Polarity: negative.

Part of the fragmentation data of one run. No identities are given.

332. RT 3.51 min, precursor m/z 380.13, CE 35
[336.95,4]; [322.98,5]; [320.74,6]; [310.88,6]; [303.07,20]; [302.00,100]; [266.00,7]; [265.00,39]; [242.70,5]

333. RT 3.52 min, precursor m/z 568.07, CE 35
[522.76,6]; [521.82,12]; [520.70,8]; [510.88,9]; [508.76,6]; [500.71,15]; [498.73,9]; [347.80,100]; [304.05,13]; [206.92,23]

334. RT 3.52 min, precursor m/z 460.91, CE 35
[415.77,8]; [413.90,7]; [403.91,15]; [402.74,100]; [392.93,12]; [319.06,3]; [304.17,5]; [218.98,10]; [206.99,4]; [161.07,3]

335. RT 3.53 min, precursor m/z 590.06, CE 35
[543.88,28]; [531.93,57]; [522.85,91]; [522.13,21]; [520.88,24]; [519.89,17]; [449.80,21]; [448.89,100]; [304.03,50]; [206.83,41]

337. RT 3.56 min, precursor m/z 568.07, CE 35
[522.81,8]; [521.78,23]; [520.50,10]; [500.68,9]; [499.70,6]; [498.63,19]; [348.78,11]; [347.79,100]; [304.08,15]; [206.95,25]

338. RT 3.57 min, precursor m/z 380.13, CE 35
[322.87,4]; [320.89,4]; [310.83,6]; [303.06,20]; [302.01,100]; [266.15,6]; [265.06,42]; [242.76,7]

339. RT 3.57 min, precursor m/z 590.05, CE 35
[543.69,32]; [542.79,29]; [532.95,20]; [531.94,67]; [522.87,100]; [521.97,40]; [449.99,17]; [448.99,85]; [304.10,75]; [207.01,60]

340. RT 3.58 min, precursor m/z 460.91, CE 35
[415.77,5]; [414.79,5]; [413.96,10]; [403.86,15]; [402.81,100]; [393.03,11]; [392.36,4]; [304.15,9]; [218.94,8]; [206.88,5]

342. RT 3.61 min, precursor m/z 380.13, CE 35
[345.86,5]; [322.67,5]; [320.93,4]; [310.90,3]; [305.99,3]; [303.20,20]; [302.09,100]; [266.04,8]; [265.09,36]; [242.80,4]

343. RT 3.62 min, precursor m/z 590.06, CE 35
[544.72,16]; [543.56,30]; [542.56,12]; [531.96,43]; [522.77,100]; [522.03,19]; [520.92,11]; [448.86,61]; [304.17,35]; [207.07,31]

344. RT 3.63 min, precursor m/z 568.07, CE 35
[522.68,5]; [520.80,7]; [510.90,7]; [508.90,7]; [500.65,17]; [498.80,6]; [432.77,6]; [347.90,100]; [303.97,24]; [206.98,22]

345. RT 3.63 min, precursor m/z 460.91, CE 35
[415.90,6]; [414.78,6]; [413.87,11]; [403.92,16]; [402.90,100]; [392.82,13]; [303.96,5]; [218.87,10]; [207.05,7]; [160.80,4]

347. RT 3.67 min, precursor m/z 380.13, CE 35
[346.05,4]; [320.97,4]; [310.81,5]; [303.11,17]; [302.03,100]; [265.99,5]; [265.04,29]; [242.82,7]

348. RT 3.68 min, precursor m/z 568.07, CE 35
[523.51,5]; [521.80,6]; [520.80,7]; [511.21,5]; [500.87,12]; [498.49,13]; [432.62,6]; [347.83,100]; [304.01,18]; [207.05,10]

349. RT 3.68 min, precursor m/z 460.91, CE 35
[415.76,8]; [414.82,6]; [413.83,14]; [403.68,16]; [402.76,100]; [392.96,11]; [392.19,6]; [303.92,7]; [218.82,9]; [207.02,8]

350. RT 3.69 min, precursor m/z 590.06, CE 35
[543.93,17]; [532.98,21]; [531.79,65]; [522.90,100]; [522.12,20]; [496.81,16]; [462.87,19]; [448.93,61]; [304.07,73]; [207.01,62]

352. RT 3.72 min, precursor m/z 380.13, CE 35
[345.97,5]; [334.93,5]; [322.82,6]; [320.88,4]; [310.85,6]; [303.21,16]; [302.06,100]; [265.98,6]; [264.99,47]; [242.83,5]

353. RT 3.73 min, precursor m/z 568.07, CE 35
[521.71,18]; [520.50,10]; [510.95,9]; [500.80,14]; [432.68,8]; [348.84,7]; [347.86,100]; [324.98,6]; [304.07,12]; [207.02,22]

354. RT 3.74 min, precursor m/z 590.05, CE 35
[543.92,20]; [542.68,14]; [532.03,39]; [522.85,100]; [521.79,17]; [520.76,8]; [462.86,14]; [448.93,53]; [304.08,66]; [206.98,33]

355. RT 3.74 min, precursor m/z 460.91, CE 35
[415.82,7]; [414.92,5]; [413.83,12]; [403.81,16]; [402.76,100]; [392.93,14]; [304.14,5]; [218.93,12]; [207.00,6]; [160.94,4]

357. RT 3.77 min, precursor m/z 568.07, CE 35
[521.77,21]; [520.72,6]; [508.89,9]; [500.95,11]; [500.06,9]; [498.70,8]; [348.91,8]; [347.79,100]; [304.10,20]; [207.09,20]

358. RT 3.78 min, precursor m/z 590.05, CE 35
[543.00,19]; [542.17,14]; [533.04,19]; [532.10,55]; [522.65,100]; [520.82,21]; [449.80,22]; [448.84,73]; [304.11,68]; [206.97,35]

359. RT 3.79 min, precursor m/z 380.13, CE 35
[345.94,7]; [334.89,3]; [322.99,4]; [320.80,7]; [310.93,5]; [303.03,18]; [302.05,100]; [265.96,5]; [265.03,40]; [242.83,5]

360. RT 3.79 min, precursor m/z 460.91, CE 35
[415.89,6]; [414.78,5]; [413.75,8]; [403.95,19]; [402.93,100]; [392.79,14]; [304.02,6]; [218.88,11]; [207.07,6]; [160.93,5]

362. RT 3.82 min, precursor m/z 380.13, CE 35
[322.96,5]; [320.93,7]; [310.77,5]; [303.16,24]; [302.01,100]; [266.11,9]; [265.03,42]; [242.89,3]

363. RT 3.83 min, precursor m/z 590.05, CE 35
[544.01,26]; [543.05,26]; [531.91,68]; [522.86,100]; [522.07,28]; [520.86,32]; [452.62,20]; [448.78,90]; [304.05,98]; [207.02,69]

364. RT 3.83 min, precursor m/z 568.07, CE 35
[521.86,7]; [520.76,10]; [519.97,7]; [510.94,6]; [508.62,8]; [500.71,16]; [347.77,100]; [324.99,7]; [304.02,11]; [207.01,22]

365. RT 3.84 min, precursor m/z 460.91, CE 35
[415.01,5]; [413.83,10]; [403.85,20]; [402.80,100]; [392.72,14]; [319.00,3]; [304.06,6]; [218.97,11]; [207.11,5]; [160.89,3]

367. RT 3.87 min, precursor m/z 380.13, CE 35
[334.98,4]; [322.87,6]; [320.93,7]; [310.81,7]; [305.92,4]; [303.17,21]; [302.07,100]; [266.02,5]; [265.07,43]; [242.86,8]

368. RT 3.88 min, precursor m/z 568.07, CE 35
[522.52,12]; [521.13,9]; [510.91,11]; [500.63,12]; [499.51,6]; [498.62,6]; [432.63,9]; [347.89,100]; [304.03,21]; [207.09,27]

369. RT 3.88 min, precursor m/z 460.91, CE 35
[415.82,7]; [414.90,4]; [413.87,10]; [403.83,13]; [402.81,100]; [392.88,11]; [371.88,4]; [304.08,6]; [218.97,8]; [207.00,5]

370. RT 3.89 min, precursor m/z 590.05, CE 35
[543.89,25]; [533.01,25]; [531.82,50]; [522.96,100]; [522.27,32]; [520.42,20]; [449.89,19]; [448.81,97]; [304.00,65]; [206.98,66]

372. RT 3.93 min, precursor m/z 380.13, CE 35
[346.02,4]; [336.96,4]; [322.76,5]; [320.94,4]; [310.67,8]; [306.09,4]; [303.13,16]; [302.04,100]; [266.06,6]; [265.01,42]

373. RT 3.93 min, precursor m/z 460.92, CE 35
[415.86,7]; [414.78,4]; [413.78,9]; [403.80,12]; [402.81,100]; [392.92,15]; [319.04,4]; [304.13,5]; [218.83,8]; [206.93,3]

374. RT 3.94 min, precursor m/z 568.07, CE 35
[521.66,10]; [510.72,10]; [508.76,9]; [500.82,7]; [498.76,14]; [432.28,7]; [347.99,100]; [322.95,7]; [304.10,13]; [207.01,19]

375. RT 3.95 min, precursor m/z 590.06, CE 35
[543.94,24]; [533.12,21]; [531.99,88]; [522.81,100]; [522.17,52]; [520.71,24]; [449.92,20]; [448.93,94]; [304.15,76]; [207.00,47]

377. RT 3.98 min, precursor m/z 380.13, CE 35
[345.98,3]; [322.97,4]; [320.91,5]; [310.86,8]; [303.15,19]; [302.06,100]; [266.16,5]; [265.04,47]; [242.78,6]

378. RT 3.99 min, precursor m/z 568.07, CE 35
[522.60,8]; [521.75,7]; [508.93,8]; [500.69,10]; [499.86,8]; [498.70,9]; [347.86,100]; [322.91,8]; [304.18,18]; [207.01,24]

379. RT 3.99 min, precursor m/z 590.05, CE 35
[543.83,26]; [532.91,25]; [531.99,61]; [522.83,100]; [521.96,34]; [520.71,28]; [519.79,22]; [448.86,94]; [304.04,82]; [206.99,67]

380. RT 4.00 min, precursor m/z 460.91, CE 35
[415.83,7]; [413.88,9]; [403.88,12]; [402.76,100]; [392.97,13]; [318.94,5]; [304.23,5]; [218.93,8]; [207.05,6]; [160.98,4]

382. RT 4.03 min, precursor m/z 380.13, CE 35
[346.03,5]; [322.93,4]; [320.95,7]; [310.85,5]; [306.15,4]; [303.14,15]; [302.00,100]; [266.19,7]; [265.04,39]; [242.81,7]

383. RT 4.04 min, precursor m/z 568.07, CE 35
[522.89,7]; [521.70,12]; [520.50,7]; [510.93,12]; [500.76,12]; [498.73,8]; [347.84,100]; [324.99,8]; [304.11,11]; [206.99,18]

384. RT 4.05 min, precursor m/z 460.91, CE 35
[413.83,10]; [403.85,16]; [402.81,100]; [392.88,16]; [318.93,4]; [304.06,7]; [218.93,11]; [207.05,4]

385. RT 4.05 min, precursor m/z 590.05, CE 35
[543.86,23]; [533.02,23]; [531.85,78]; [522.79,100]; [522.14,35]; [520.93,22]; [448.86,81]; [305.18,20]; [304.12,100]; [207.10,70]

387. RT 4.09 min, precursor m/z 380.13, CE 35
[346.06,3]; [334.84,3]; [322.82,4]; [310.80,3]; [303.03,19]; [302.02,100]; [266.19,6]; [265.05,39]; [242.84,6]

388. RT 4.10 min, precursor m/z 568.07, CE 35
[522.81,7]; [521.68,14]; [500.70,11]; [499.79,5]; [498.67,12]; [347.91,100]; [326.83,5]; [304.13,14]; [218.99,12]; [206.98,15]

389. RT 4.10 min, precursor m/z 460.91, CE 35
[415.97,5]; [413.76,12]; [403.90,18]; [402.77,100]; [392.66,15]; [304.16,3]; [218.96,12]; [207.08,7]; [160.89,6]

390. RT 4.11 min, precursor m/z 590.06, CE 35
[543.22,17]; [542.29,10]; [532.99,17]; [531.82,44]; [522.83,100]; [521.94,15]; [449.98,19]; [448.90,61]; [304.09,60]; [207.06,48]

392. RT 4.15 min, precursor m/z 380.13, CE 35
[322.85,4]; [320.85,5]; [310.84,6]; [303.19,18]; [302.08,100]; [266.07,4]; [265.08,39]; [242.61,4]

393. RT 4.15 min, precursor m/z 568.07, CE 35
[521.72,11]; [520.86,9]; [510.90,8]; [500.77,9]; [500.00,7]; [498.79,9]; [432.77,7]; [347.89,100]; [304.09,19]; [207.02,29]

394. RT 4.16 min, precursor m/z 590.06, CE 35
[543.63,19]; [542.47,15]; [532.87,22]; [531.88,37]; [522.81,100]; [520.03,21]; [449.86,18]; [448.88,68]; [303.98,48]; [207.10,42]

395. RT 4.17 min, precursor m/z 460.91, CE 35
[415.85,9]; [414.73,6]; [413.83,7]; [403.86,18]; [402.78,100]; [392.99,14]; [304.06,7]; [218.93,11]; [207.02,7]; [161.03,7]

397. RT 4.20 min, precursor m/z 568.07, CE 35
[521.09,14]; [510.93,11]; [500.82,13]; [499.65,7]; [498.63,13]; [348.90,7]; [347.83,100]; [304.04,24]; [218.88,7]; [206.87,13]

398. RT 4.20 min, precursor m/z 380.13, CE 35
[345.94,5]; [335.80,4]; [320.86,4]; [310.77,8]; [306.09,3]; [303.21,17]; [302.07,100]; [266.03,4]; [265.00,44]; [242.90,6]

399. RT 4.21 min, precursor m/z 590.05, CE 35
[543.13,27]; [532.98,27]; [531.83,50]; [522.86,93]; [522.12,27]; [520.76,31]; [448.88,100]; [305.17,28]; [304.07,65]; [206.88,47]

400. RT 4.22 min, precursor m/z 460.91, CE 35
[415.80,5]; [414.97,4]; [413.86,12]; [403.91,19]; [402.87,100]; [392.90,12]; [303.96,9]; [218.93,12]; [207.01,9]; [161.00,3]

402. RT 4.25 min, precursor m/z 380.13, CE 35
[334.90,3]; [322.94,4]; [320.96,5]; [310.79,6]; [303.13,15]; [302.02,100]; [266.04,5]; [265.12,34]; [242.88,7]

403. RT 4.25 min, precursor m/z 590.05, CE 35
[544.39,14]; [531.89,62]; [522.95,90]; [522.28,25]; [520.57,26]; [449.96,27]; [448.87,100]; [305.17,14]; [304.16,83]; [207.06,52]

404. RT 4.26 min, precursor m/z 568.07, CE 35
[543.66,6]; [522.88,8]; [521.72,14]; [508.78,10]; [500.76,10]; [499.81,11]; [498.71,16]; [347.80,100]; [304.00,20]; [207.03,17]

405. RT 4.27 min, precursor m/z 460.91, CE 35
[415.74,11]; [414.72,5]; [413.78,11]; [403.94,19]; [402.79,100]; [393.83,4]; [392.91,15]; [218.98,14]; [207.08,9]; [161.03,5]

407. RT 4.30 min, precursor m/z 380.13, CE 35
[345.92,4]; [322.83,6]; [320.79,6]; [310.65,6]; [303.17,15]; [302.04,100]; [266.04,5]; [265.04,35]; [242.82,4]

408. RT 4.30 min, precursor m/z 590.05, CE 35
[544.86,16]; [543.93,18]; [532.91,22]; [531.95,98]; [522.79,100]; [496.79,16]; [449.98,20]; [448.94,63]; [304.06,77]; [206.91,76]

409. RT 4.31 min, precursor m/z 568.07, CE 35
[522.96,4]; [521.56,9]; [510.74,7]; [508.96,12]; [500.77,14]; [499.68,8]; [498.65,9]; [347.88,100]; [304.09,8]; [207.03,16]

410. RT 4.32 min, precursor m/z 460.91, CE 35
[415.88,13]; [414.81,8]; [413.80,14]; [403.87,14]; [402.73,100]; [392.97,13]; [392.28,6]; [304.12,6]; [218.86,8]; [207.03,7]

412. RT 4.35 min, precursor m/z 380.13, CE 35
[346.08,6]; [333.00,4]; [322.94,4]; [320.75,4]; [310.95,4]; [303.15,19]; [302.07,100]; [266.13,5]; [265.00,46]; [242.81,7]

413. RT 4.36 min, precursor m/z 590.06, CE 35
[543.80,15]; [533.10,15]; [531.90,54]; [522.77,100]; [522.04,23]; [520.81,27]; [462.82,13]; [448.89,55]; [304.08,38]; [206.99,40]

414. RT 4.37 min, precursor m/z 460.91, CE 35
[415.78,8]; [413.89,10]; [403.89,19]; [402.80,100]; [393.01,7]; [392.10,4]; [304.17,5]; [218.87,10]; [207.06,8]; [160.91,5]

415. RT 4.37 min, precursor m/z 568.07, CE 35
[521.81,13]; [520.75,5]; [510.92,9]; [508.77,9]; [500.74,7]; [498.68,5]; [348.86,6]; [347.93,100]; [304.14,21]; [207.01,13]

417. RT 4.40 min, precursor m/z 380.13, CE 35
[345.95,5]; [323.06,4]; [322.31,3]; [320.98,4]; [310.72,5]; [303.15,19]; [302.15,100]; [266.01,4]; [265.01,39]; [242.88,8]

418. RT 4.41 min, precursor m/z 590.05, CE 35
[545.08,22]; [543.59,18]; [542.65,18]; [532.04,39]; [522.79,100]; [522.01,19]; [449.99,22]; [448.97,74]; [304.17,74]; [206.99,72]

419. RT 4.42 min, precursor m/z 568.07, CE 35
[520.76,10]; [511.02,5]; [508.77,5]; [500.88,15]; [500.09,12]; [498.87,5]; [347.93,100]; [347.30,19]; [303.98,22]; [206.96,21]

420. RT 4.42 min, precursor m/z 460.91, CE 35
[415.97,8]; [415.20,4]; [414.12,4]; [403.92,17]; [402.79,100]; [392.96,11]; [319.03,4]; [304.03,3]; [218.94,9]; [207.03,5]

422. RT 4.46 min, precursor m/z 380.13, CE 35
[345.97,4]; [334.93,6]; [322.94,4]; [320.83,3]; [310.96,6]; [303.12,16]; [302.06,100]; [265.95,4]; [264.98,33]; [242.89,6]

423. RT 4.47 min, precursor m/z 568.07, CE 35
[548.75,5]; [522.84,7]; [520.65,5]; [500.56,9]; [348.83,6]; [347.83,100]; [324.84,8]; [303.98,13]; [218.98,5]; [207.02,18]

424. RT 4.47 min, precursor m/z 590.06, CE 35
[542.66,18]; [532.94,14]; [531.94,58]; [522.85,100]; [520.16,24]; [449.87,15]; [448.86,58]; [305.19,22]; [304.04,42]; [207.05,45]

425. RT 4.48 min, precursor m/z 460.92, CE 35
[415.92,5]; [415.04,6]; [413.84,7]; [403.90,17]; [402.79,100]; [392.88,9]; [304.16,6]; [218.86,13]; [207.06,6]; [160.94,3]

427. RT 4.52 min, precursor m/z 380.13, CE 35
[346.06,5]; [344.41,4]; [322.80,6]; [320.81,5]; [310.88,6]; [303.07,18]; [302.06,100]; [266.07,8]; [265.01,39]; [242.70,6]

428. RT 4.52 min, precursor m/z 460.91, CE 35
[415.60,7]; [413.81,12]; [403.90,12]; [402.79,100]; [392.98,17]; [304.11,5]; [218.91,15]; [206.98,4]; [160.99,5]

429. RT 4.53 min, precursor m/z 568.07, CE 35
[521.83,13]; [520.67,11]; [510.78,10]; [508.83,12]; [500.68,15]; [498.74,8]; [347.77,100]; [344.43,7]; [304.09,15]; [207.07,23]

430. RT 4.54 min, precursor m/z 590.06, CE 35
[571.12,17]; [531.87,70]; [522.90,100]; [521.74,19]; [520.54,33]; [449.96,16]; [448.86,86]; [304.95,19]; [303.94,55]; [207.06,53]

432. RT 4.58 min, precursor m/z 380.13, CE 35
[337.01,5]; [334.81,6]; [332.85,5]; [322.81,8]; [310.77,4]; [303.02,19]; [301.98,100]; [266.05,7]; [264.99,30]; [242.80,7]

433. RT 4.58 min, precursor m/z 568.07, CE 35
[523.07,10]; [521.95,14]; [521.00,9]; [510.80,12]; [500.92,26]; [499.82,10]; [498.75,26]; [347.89,100]; [304.12,14]; [207.11,19]

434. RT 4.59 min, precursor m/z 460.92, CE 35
[415.85,52]; [413.84,18]; [403.83,19]; [402.78,100]; [392.93,33]; [391.85,10]; [372.07,56]; [369.99,19]; [275.06,27]; [218.85,8]

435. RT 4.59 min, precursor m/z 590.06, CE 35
[544.69,28]; [543.70,30]; [542.69,44]; [531.67,24]; [522.75,100]; [521.87,42]; [520.79,30]; [448.91,58]; [304.04,67]; [207.05,36]

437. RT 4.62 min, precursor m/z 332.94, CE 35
[288.93,4]; [286.88,3]; [275.87,18]; [274.90,100]; [218.83,4]

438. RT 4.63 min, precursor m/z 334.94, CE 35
[290.81,5]; [277.85,17]; [276.81,100]; [275.89,29]; [274.94,4]; [220.93,4]

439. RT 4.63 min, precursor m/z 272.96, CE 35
[229.93,7]; [228.85,26]; [228.22,6]; [159.94,15]; [158.91,100]; [115.00,5]

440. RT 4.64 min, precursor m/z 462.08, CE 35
[442.84,41]; [416.94,45]; [415.93,100]; [404.86,37]; [373.01,32]; [372.03,88]; [369.99,32]; [348.84,38]; [346.97,19]; [274.98,55]

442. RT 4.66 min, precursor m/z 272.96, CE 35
[229.85,7]; [228.82,23]; [159.98,13]; [158.89,100]; [114.94,5]

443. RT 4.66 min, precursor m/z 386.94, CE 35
[273.82,26]; [272.80,100]; [270.92,4]

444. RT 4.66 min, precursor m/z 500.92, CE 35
[387.83,35]; [386.83,100]; [386.19,12]; [384.92,13]; [274.00,10]; [272.93,41]

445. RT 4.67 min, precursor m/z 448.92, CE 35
[391.90,3]; [390.84,11]; [389.89,5]; [388.85,7]; [335.97,16]; [334.90,88]; [334.01,35]; [332.89,100]

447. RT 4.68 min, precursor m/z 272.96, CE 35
[229.96,8]; [228.84,24]; [159.90,13]; [158.89,100]; [115.01,4]

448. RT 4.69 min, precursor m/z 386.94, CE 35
[273.87,28]; [272.87,100]

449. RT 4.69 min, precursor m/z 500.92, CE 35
[387.73,38]; [386.72,100]; [384.85,9]; [273.95,10]; [272.84,39]

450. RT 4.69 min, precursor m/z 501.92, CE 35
[388.78,38]; [387.77,36]; [386.78,100]; [274.94,8]; [273.88,11]; [272.85,46]; [158.95,4]

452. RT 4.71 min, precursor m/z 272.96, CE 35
[229.91,7]; [228.83,21]; [159.97,14]; [158.85,100]; [114.97,4]

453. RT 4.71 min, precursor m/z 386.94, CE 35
[273.89,26]; [272.84,100]

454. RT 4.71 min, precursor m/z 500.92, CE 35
[387.88,37]; [386.77,100]; [384.84,6]; [273.92,10]; [272.89,43]; [158.94,4]

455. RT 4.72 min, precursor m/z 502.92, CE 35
[389.88,12]; [388.78,47]; [387.77,48]; [386.76,100]; [274.93,11]; [273.86,16]; [272.87,49]

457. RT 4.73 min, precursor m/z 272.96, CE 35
[229.93,6]; [228.86,26]; [159.95,13]; [158.93,100]; [115.02,5]

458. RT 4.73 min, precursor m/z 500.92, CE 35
[387.77,37]; [386.75,100]; [384.89,5]; [273.95,10]; [272.84,42]

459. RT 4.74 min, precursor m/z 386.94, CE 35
[273.91,25]; [272.83,100]

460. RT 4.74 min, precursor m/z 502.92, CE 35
[389.84,15]; [388.76,50]; [387.78,45]; [386.76,100]; [274.95,12]; [273.88,16]; [272.87,46]; [158.99,3]

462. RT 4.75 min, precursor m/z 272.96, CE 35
[229.85,7]; [228.79,21]; [159.89,14]; [158.85,100]; [115.00,4]

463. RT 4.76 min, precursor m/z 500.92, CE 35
[387.87,39]; [386.78,100]; [384.99,4]; [273.97,10]; [272.93,41]

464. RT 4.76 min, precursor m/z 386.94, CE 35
[273.88,26]; [272.85,100]

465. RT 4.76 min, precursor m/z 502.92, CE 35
[389.82,13]; [388.75,46]; [387.74,55]; [386.72,100]; [275.00,14]; [273.82,16]; [272.85,51]

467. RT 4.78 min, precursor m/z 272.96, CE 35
[229.88,6]; [228.84,25]; [159.91,14]; [158.90,100]; [115.00,4]

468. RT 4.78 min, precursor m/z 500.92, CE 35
[387.75,37]; [386.76,100]; [384.96,3]; [273.98,10]; [272.89,43]; [158.90,3]

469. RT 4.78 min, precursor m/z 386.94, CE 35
[273.84,25]; [272.82,100]

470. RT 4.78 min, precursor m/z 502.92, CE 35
[389.78,9]; [388.81,45]; [387.80,44]; [386.77,100]; [274.91,9]; [273.96,14]; [272.87,49]; [158.93,3]

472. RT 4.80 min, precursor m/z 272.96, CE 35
[229.88,6]; [228.83,24]; [159.91,13]; [158.92,100]; [115.00,4]

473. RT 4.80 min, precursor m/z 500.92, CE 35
[387.73,36]; [386.76,100]; [384.87,3]; [273.91,9]; [272.86,40]

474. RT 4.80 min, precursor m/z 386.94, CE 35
[273.82,27]; [272.84,100]

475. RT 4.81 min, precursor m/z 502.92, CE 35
[389.73,12]; [388.78,50]; [387.77,48]; [386.80,100]; [274.88,14]; [273.92,18]; [272.84,47]

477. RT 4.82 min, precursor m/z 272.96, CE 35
[229.85,7]; [228.86,24]; [159.90,14]; [158.89,100]; [114.96,5]

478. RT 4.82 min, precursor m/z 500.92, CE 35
[387.90,39]; [386.83,100]; [273.92,9]; [272.92,43]
